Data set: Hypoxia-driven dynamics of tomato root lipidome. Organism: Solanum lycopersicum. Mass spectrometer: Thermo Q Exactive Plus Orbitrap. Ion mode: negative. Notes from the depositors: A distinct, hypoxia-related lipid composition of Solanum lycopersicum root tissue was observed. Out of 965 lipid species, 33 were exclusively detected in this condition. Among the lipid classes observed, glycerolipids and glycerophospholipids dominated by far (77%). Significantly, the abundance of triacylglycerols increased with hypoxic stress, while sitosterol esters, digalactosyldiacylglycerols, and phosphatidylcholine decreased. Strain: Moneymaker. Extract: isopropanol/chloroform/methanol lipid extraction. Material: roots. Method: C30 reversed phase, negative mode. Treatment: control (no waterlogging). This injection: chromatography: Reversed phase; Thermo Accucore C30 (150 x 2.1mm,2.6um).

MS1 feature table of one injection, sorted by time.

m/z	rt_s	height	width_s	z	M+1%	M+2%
113.0233	1150	3.1e5	18	-	-	-
112.9803	1152	2.4e5	42	-	-	-
112.9447	1152	1.9e5	6	-	-	-
438.2091	1155	6.0e4	48	-	-	-
736.5712	1156	1.6e5	8	1	36	-
668.5837	1156	1.6e5	10	1	47	-
239.0594	1156	6.0e4	10	-	-	-
112.9456	1158	1.9e5	10	-	-	-
113.0236	1161	2.2e5	6	-	-	-
868.6070	1165	1.4e5	10	1	53	-
854.5916	1166	3.4e5	13	1	49	-
872.6376	1166	7.1e4	11	1	56	-
874.6629	1168	2.5e5	14	1	49	22
161.8929	1168	1.1e5	146	-	-	-
822.6019	1169	5.5e4	8	1	75	-
115.9152	1171	1.0e5	63	-	-	-
158.8920	1171	9.9e4	19	-	-	-
812.5714	1174	4.7e5	11	1	61	19
884.6387	1174	3.4e5	11	1	61	17
158.9812	1174	7.7e4	16	-	-	-
127.0387	1176	1.3e5	27	-	-	-
652.5875	1176	7.1e4	10	1	47	-
146.9221	1179	2.5e5	32	-	-	-
115.8794	1179	8.7e4	11	-	-	-
116.8868	1179	5.4e4	24	-	-	-
133.9223	1181	5.3e5	85	-	-	-
114.9885	1181	1.6e5	519	-	-	-
856.6067	1181	9.9e4	11	1	47	-
158.8920	1182	9.5e4	14	-	-	-
115.9159	1184	7.4e4	38	-	-	-
121.0281	1185	3.0e5	66	-	-	-
112.9976	1185	8.9e4	29	-	-	-
112.9906	1185	6.4e4	127	-	-	-
113.0229	1187	2.9e5	22	-	-	-
872.6386	1189	4.1e5	11	1	45	16
112.9804	1189	2.2e5	47	-	-	-
204.8819	1189	6.3e4	72	-	-	-
856.6516	1190	1.2e5	11	1	72	-
115.9591	1190	9.2e4	43	-	-	-
146.9219	1192	2.6e5	13	-	-	-
